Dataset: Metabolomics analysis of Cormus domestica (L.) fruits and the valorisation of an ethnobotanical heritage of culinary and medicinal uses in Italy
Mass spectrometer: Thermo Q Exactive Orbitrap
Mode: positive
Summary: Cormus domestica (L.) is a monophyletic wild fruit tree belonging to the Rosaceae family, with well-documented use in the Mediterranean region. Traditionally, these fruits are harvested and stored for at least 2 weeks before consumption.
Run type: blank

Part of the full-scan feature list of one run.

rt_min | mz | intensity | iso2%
12.60 | 167.0673 | 4.7e5 | -
12.60 | 158.0865 | 4.3e5 | -
12.60 | 123.0551 | 4.3e5 | -
12.60 | 494.5653 | 4.3e5 | -
12.60 | 162.0299 | 4.1e5 | -
12.60 | 367.2450 | 3.1e5 | -
12.61 | 197.1143 | 6.8e5 | -
12.61 | 150.0083 | 5.1e5 | -
12.61 | 615.4952 | 4.8e5 | -
12.61 | 155.1539 | 4.3e5 | -
12.61 | 132.1017 | 3.3e5 | -
12.61 | 303.8971 | 5.6e5 | -
12.61 | 109.1010 | 3.4e5 | -
12.61 | 431.9166 | 3.0e5 | -
12.61 | 206.9873 | 3.0e5 | -
12.62 | 123.0501 | 4.0e5 | -
12.62 | 72.0806 | 3.3e5 | -
12.62 | 249.1093 | 3.2e5 | -
12.62 | 838.8370 | 4.5e5 | -
12.62 | 267.1199 | 4.1e5 | -
12.62 | 135.9997 | 3.9e5 | -
12.62 | 121.0526 | 3.6e5 | -
12.62 | 196.0136 | 3.5e5 | -
12.63 | 205.0860 | 5.1e5 | -
12.63 | 560.5032 | 2.1e6 | -
12.63 | 107.0490 | 1.1e6 | -
12.63 | 249.1570 | 7.5e5 | -
12.63 | 562.5197 | 6.9e5 | -
12.63 | 592.5291 | 6.9e5 | -
12.63 | 943.7342 | 4.8e5 | -
12.63 | 172.0941 | 3.6e5 | -
12.64 | 475.4140 | 1.7e6 | -
12.64 | 133.0302 | 6.9e5 | -
12.64 | 621.4455 | 6.7e5 | -
12.64 | 419.3511 | 6.7e5 | -
12.64 | 452.8582 | 4.6e5 | -
12.64 | 346.8802 | 2.9e5 | -
12.64 | 590.5498 | 1.1e6 | -
12.64 | 242.9251 | 7.2e5 | -
12.64 | 352.8970 | 6.0e5 | -
12.64 | 150.0083 | 4.0e5 | -
12.64 | 615.4294 | 4.0e5 | -
12.65 | 193.9955 | 4.5e5 | -
12.66 | 297.1959 | 1.3e6 | -
12.66 | 641.5105 | 1.1e6 | -
12.66 | 770.8498 | 5.7e5 | -
12.66 | 240.9024 | 4.0e5 | -
12.66 | 179.1037 | 3.7e5 | -
12.66 | 169.9803 | 3.6e5 | -
12.66 | 882.7587 | 8.5e5 | -
12.66 | 100.9582 | 3.5e5 | -
12.66 | 349.2345 | 3.4e5 | -
12.67 | 486.8665 | 7.6e5 | -
12.67 | 185.0780 | 5.1e5 | -
12.67 | 155.1539 | 4.7e5 | -
12.67 | 419.3147 | 4.5e5 | -
12.67 | 361.2343 | 4.4e5 | -
12.67 | 369.2971 | 3.6e5 | -
12.67 | 279.0930 | 8.3e5 | -
12.67 | 289.9250 | 5.1e5 | -
12.67 | 205.0860 | 4.3e5 | -
12.67 | 351.2500 | 4.1e5 | -
12.67 | 104.0704 | 4.1e5 | -
12.67 | 255.1489 | 4.0e5 | -
12.68 | 261.1305 | 1.2e6 | -
12.68 | 634.8753 | 1.1e6 | -
12.68 | 229.0856 | 5.1e5 | -
12.68 | 298.1996 | 4.6e5 | -
12.68 | 90.0912 | 4.2e5 | -
12.68 | 187.0936 | 3.7e5 | -
12.68 | 337.1982 | 3.6e5 | -
12.68 | 158.0961 | 3.5e5 | -
12.68 | 217.1042 | 2.0e6 | -
12.68 | 267.0323 | 6.8e5 | -
12.68 | 133.0396 | 6.5e5 | -
12.68 | 473.3442 | 4.7e5 | -
12.68 | 379.2814 | 4.7e5 | -
12.68 | 338.3412 | 4.5e5 | -
12.68 | 331.2162 | 4.3e5 | -
12.68 | 314.9308 | 3.7e5 | -
12.68 | 548.4023 | 3.7e5 | -
12.69 | 566.8880 | 1.5e6 | -
12.69 | 560.8709 | 1.4e6 | -
12.69 | 269.1355 | 5.7e5 | -
12.69 | 183.0986 | 5.3e5 | -
12.69 | 362.2408 | 3.7e5 | -
12.69 | 372.3185 | 3.5e5 | -
12.69 | 180.9091 | 3.8e5 | -
12.69 | 856.7439 | 3.6e5 | -
12.69 | 178.9817 | 3.2e5 | -
12.70 | 181.0830 | 1.1e6 | -
12.70 | 174.0608 | 1.1e6 | -
12.70 | 341.2659 | 4.6e5 | -
12.70 | 571.3867 | 3.7e5 | -
12.70 | 120.0559 | 3.6e5 | -
12.70 | 161.0562 | 6.4e5 | -
12.70 | 252.9604 | 4.4e5 | -
12.70 | 132.1017 | 4.0e5 | -
12.70 | 159.9669 | 3.9e5 | -
12.70 | 157.0018 | 3.9e5 | -
12.70 | 125.0959 | 3.6e5 | -
12.70 | 523.5998 | 3.1e5 | -
12.71 | 149.0230 | 1.9e6 | -
12.71 | 120.1017 | 9.8e5 | -
12.71 | 142.0836 | 4.0e5 | -
12.71 | 170.9194 | 3.2e5 | -
12.71 | 645.5576 | 6.7e5 | -
12.71 | 207.0987 | 5.0e5 | -
12.71 | 311.1825 | 4.1e5 | -
12.71 | 100.0755 | 3.9e5 | -
12.72 | 75.0996 | 1.3e6 | -
12.72 | 241.1406 | 1.3e6 | -
12.72 | 200.1334 | 1.1e6 | -
12.72 | 349.1829 | 5.3e5 | -
12.72 | 169.9802 | 4.7e5 | -
12.72 | 221.9376 | 4.5e5 | -
12.72 | 148.9740 | 3.7e5 | -
12.72 | 100.1119 | 5.9e5 | -
12.72 | 420.8844 | 4.8e5 | -
12.72 | 144.1380 | 4.3e5 | -
12.72 | 123.0551 | 3.7e5 | -
12.72 | 149.9717 | 3.6e5 | -
12.72 | 204.9413 | 3.3e5 | -
12.73 | 199.0936 | 8.1e5 | -
12.73 | 153.0519 | 5.1e5 | -
12.73 | 161.0595 | 4.7e5 | -
12.73 | 269.1720 | 3.9e5 | -
12.74 | 149.0065 | 1.2e6 | -
12.74 | 133.0301 | 5.9e5 | -
12.74 | 115.0751 | 4.8e5 | -
12.74 | 702.8627 | 8.4e5 | -
12.74 | 382.8721 | 7.1e5 | -
12.75 | 492.8835 | 1.8e6 | -
12.75 | 551.4427 | 9.2e5 | -
12.75 | 149.0181 | 9.2e5 | -
12.75 | 764.8329 | 5.7e5 | -
12.75 | 257.1356 | 3.7e5 | -
12.75 | 172.0364 | 3.3e5 | -
12.75 | 690.8292 | 3.2e5 | -
12.75 | 883.7629 | 2.9e5 | -
12.75 | 168.9955 | 1.8e6 | -
12.75 | 86.0962 | 1.2e6 | -
12.75 | 169.0466 | 6.3e5 | -
12.75 | 133.0390 | 5.7e5 | -
12.75 | 198.1274 | 4.7e5 | -
12.75 | 346.8800 | 3.5e5 | -
12.76 | 229.1406 | 7.9e5 | -
12.76 | 178.9745 | 4.1e5 | -
12.76 | 283.1512 | 4.0e5 | -
12.76 | 197.1282 | 3.8e5 | -
12.76 | 196.0136 | 3.3e5 | -
12.77 | 80.9477 | 1.3e6 | -
12.77 | 116.9814 | 7.3e5 | -
12.77 | 169.0829 | 6.1e5 | -
12.77 | 360.3232 | 4.5e5 | -
12.77 | 283.2630 | 3.9e5 | -
12.77 | 302.8594 | 3.7e5 | -
12.77 | 134.9803 | 3.6e5 | -
12.77 | 123.0915 | 3.1e5 | -
12.77 | 218.9194 | 5.5e5 | -
12.77 | 381.2607 | 4.0e5 | -
12.78 | 216.9223 | 1.6e6 | -
12.78 | 238.9069 | 8.9e5 | -
12.78 | 236.9065 | 7.2e5 | -
12.78 | 338.3412 | 4.6e5 | -
12.78 | 413.3226 | 4.5e5 | -
12.78 | 349.2343 | 4.0e5 | -
12.78 | 909.7801 | 3.8e5 | -
12.78 | 295.1514 | 3.7e5 | -
12.78 | 225.1093 | 1.8e6 | -
12.78 | 103.1309 | 1.4e6 | -
12.78 | 140.0680 | 4.5e5 | -
12.78 | 101.0595 | 3.7e5 | -
12.78 | 178.9829 | 3.5e5 | -
12.78 | 152.0082 | 3.4e5 | -
12.78 | 211.1436 | 3.4e5 | -
12.79 | 143.0355 | 9.4e5 | -
12.79 | 133.0291 | 7.2e5 | -
12.79 | 345.9825 | 5.8e5 | -
12.79 | 277.2135 | 5.2e5 | -
12.79 | 305.2449 | 4.6e5 | -
12.79 | 202.9457 | 8.1e5 | -
12.79 | 203.0523 | 7.2e5 | -
12.79 | 306.8943 | 6.3e5 | -
12.79 | 139.0632 | 6.0e5 | -
12.79 | 575.4117 | 3.7e5 | -
12.79 | 494.5652 | 3.1e5 | -
12.80 | 162.9914 | 1.3e6 | -
12.80 | 227.9544 | 1.1e6 | -
12.80 | 193.0553 | 6.7e5 | -
12.80 | 90.9778 | 4.7e5 | -
12.80 | 211.1299 | 4.3e5 | -
12.80 | 832.8204 | 3.9e5 | -
12.80 | 389.3967 | 3.3e5 | -
12.80 | 362.2405 | 3.3e5 | -
12.80 | 100.9582 | 3.1e5 | -
12.80 | 121.0525 | 3.0e5 | -
12.80 | 341.1567 | 8.5e5 | -
12.80 | 147.0500 | 5.8e5 | -
12.80 | 193.0081 | 4.1e5 | -
